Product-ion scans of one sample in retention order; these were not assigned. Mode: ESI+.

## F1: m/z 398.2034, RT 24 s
(195.112, 100%)
(398.204, 48%)
(380.192, 19%)
(167.117, 19%)
(196.115, 12%)
(165.104, 9%)
(306.154, 8%)
(254.162, 7%)
(381.195, 7%)
(98.059, 4%)
(125.071, 4%)
(84.083, 4%)
(116.070, 4%)
(144.065, 4%)

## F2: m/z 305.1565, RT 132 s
(305.157, 100%)
(137.058, 11%)
(84.080, 6%)
(303.138, 5%)
(188.071, 4%)
(263.901, 4%)
(172.990, 3%)

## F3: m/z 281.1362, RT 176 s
(124.087, 100%)
(108.044, 72%)
(204.044, 68%)
(186.032, 43%)
(156.011, 42%)
(92.050, 35%)
(213.113, 29%)
(279.092, 14%)
(125.091, 11%)
(95.060, 10%)
(123.080, 10%)
(223.097, 10%)
(107.060, 9%)
(122.068, 9%)

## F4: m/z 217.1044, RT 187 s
(130.065, 100%)
(86.097, 13%)
(142.064, 12%)
(103.054, 10%)
(132.081, 9%)
(159.091, 8%)
(115.054, 7%)
(131.069, 5%)
(117.058, 4%)
(128.050, 3%)
(93.069, 2%)
(69.070, 2%)
(102.045, 2%)
(124.081, 2%)

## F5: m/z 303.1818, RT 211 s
(110.071, 100%)
(239.170, 48%)
(234.196, 36%)
(180.103, 30%)
(257.179, 24%)
(248.175, 19%)
(244.146, 10%)
(83.060, 9%)
(235.199, 8%)
(95.060, 8%)
(93.044, 7%)
(109.064, 6%)
(138.090, 6%)
(217.136, 6%)

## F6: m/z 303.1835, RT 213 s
(110.071, 100%)
(239.171, 32%)
(180.101, 29%)
(257.181, 22%)
(248.176, 20%)
(136.086, 15%)
(260.210, 10%)
(270.194, 9%)
(124.076, 8%)
(226.165, 7%)
(288.205, 7%)
(83.061, 7%)
(240.173, 7%)
(93.045, 6%)

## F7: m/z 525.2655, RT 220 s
(525.265, 100%)
(412.182, 48%)
(349.150, 21%)
(306.145, 16%)
(377.144, 9%)
(413.185, 9%)
(223.107, 8%)
(307.131, 7%)
(220.108, 7%)
(402.202, 6%)
(350.151, 5%)
(394.173, 5%)
(265.129, 4%)
(206.081, 4%)

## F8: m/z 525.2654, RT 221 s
(525.265, 100%)
(412.182, 50%)
(349.150, 22%)
(306.144, 20%)
(307.130, 11%)
(223.108, 10%)
(377.144, 10%)
(413.184, 9%)
(220.108, 8%)
(206.081, 6%)
(265.129, 5%)
(402.201, 5%)
(394.171, 4%)
(444.224, 4%)

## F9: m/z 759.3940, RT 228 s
(759.396, 100%)
(130.090, 5%)
(249.109, 4%)
(180.100, 3%)
(201.127, 3%)
(403.190, 3%)
(756.311, 3%)
(757.339, 3%)
(415.106, 3%)
(335.134, 3%)
(462.120, 3%)
(757.287, 3%)
(179.117, 3%)
(329.148, 2%)

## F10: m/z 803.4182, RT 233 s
(803.421, 100%)
(180.100, 9%)
(303.169, 6%)
(203.102, 5%)
(801.347, 5%)
(628.262, 5%)
(244.100, 4%)
(801.406, 4%)
(427.167, 4%)
(106.051, 4%)
(553.153, 4%)
(620.250, 4%)
(156.075, 4%)
(546.144, 4%)

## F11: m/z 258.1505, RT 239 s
(164.093, 100%)
(134.083, 48%)
(141.091, 17%)
(155.088, 16%)
(120.068, 8%)
(126.067, 6%)
(215.126, 6%)
(162.102, 6%)
(110.070, 6%)
(127.075, 6%)
(173.104, 5%)
(113.060, 5%)
(126.091, 5%)
(213.111, 5%)

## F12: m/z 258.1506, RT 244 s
(164.093, 100%)
(134.083, 61%)
(155.089, 19%)
(141.089, 17%)
(123.078, 8%)
(120.071, 8%)
(198.100, 7%)
(166.086, 7%)
(110.069, 7%)
(180.100, 7%)
(165.097, 6%)
(96.051, 6%)
(149.087, 6%)
(81.067, 5%)

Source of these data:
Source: Homo sapiens
Acquired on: maXis
Preparation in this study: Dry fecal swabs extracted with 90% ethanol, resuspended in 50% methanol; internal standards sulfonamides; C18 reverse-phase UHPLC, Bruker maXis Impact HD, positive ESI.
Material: feces (swab extract)
Method: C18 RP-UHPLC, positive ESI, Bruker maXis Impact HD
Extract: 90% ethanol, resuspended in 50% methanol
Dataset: feeding study
Keywords: human, fecal, swab wash test
Repository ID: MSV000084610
